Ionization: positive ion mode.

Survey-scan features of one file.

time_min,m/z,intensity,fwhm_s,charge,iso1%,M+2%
3.61,454.045,1.2e2,3,-,-,-
3.61,422.157,1.2e2,4,-,-,-
3.61,463.046,1.1e2,3,-,-,-
3.61,459.050,1.1e2,3,-,-,-
3.68,741.215,7.3e3,3,1,37,11
3.68,595.157,2.6e3,3,1,31,9
3.68,797.137,4.8e2,3,1,42,56
3.68,769.171,3.5e2,3,2,72,-
3.68,763.199,2.7e2,2,1,40,-
3.68,651.079,2.7e2,3,1,28,48
3.68,1537.350,2.6e2,2,-,-,-
3.68,530.052,2.3e2,3,1,34,-
3.68,843.142,1.7e2,3,1,42,56
3.68,794.131,1.5e2,2,1,80,45
3.68,1229.235,1.2e2,3,1,81,-
3.68,771.174,1.1e2,2,-,-,-
3.69,433.104,1.6e3,3,1,24,6
3.69,530.057,2.1e2,5,1,36,-
3.74,479.989,2.0e2,4,-,-,-
3.74,481.985,1.2e2,3,-,-,-
3.77,207.061,1.6e2,3,-,-,-
3.82,330.025,6.8e2,3,1,16,48
3.86,534.992,4.0e2,3,1,25,51
3.86,399.116,3.1e2,3,1,23,10
3.86,237.066,2.3e2,3,-,-,-
3.86,538.988,1.1e2,4,1,20,47
3.87,160.073,4.5e2,3,1,12,-
3.89,225.071,1.4e2,3,-,-,-
3.92,741.219,2.1e2,3,1,36,12
3.92,611.154,5.0e2,3,1,34,-
4.00,186.967,1.3e2,13,-,-,-
4.05,480.162,1.3e2,3,1,30,-
4.08,382.137,2.7e2,3,1,23,-
4.10,172.094,3.4e2,3,-,-,-
4.10,218.099,1.4e2,3,-,-,-
4.14,164.018,2.0e2,3,-,-,-
4.19,235.625,4.8e2,3,-,-,-
4.19,235.545,3.3e2,3,-,-,-
4.19,237.185,2.0e2,3,-,-,-
4.19,235.843,1.8e2,2,-,-,-
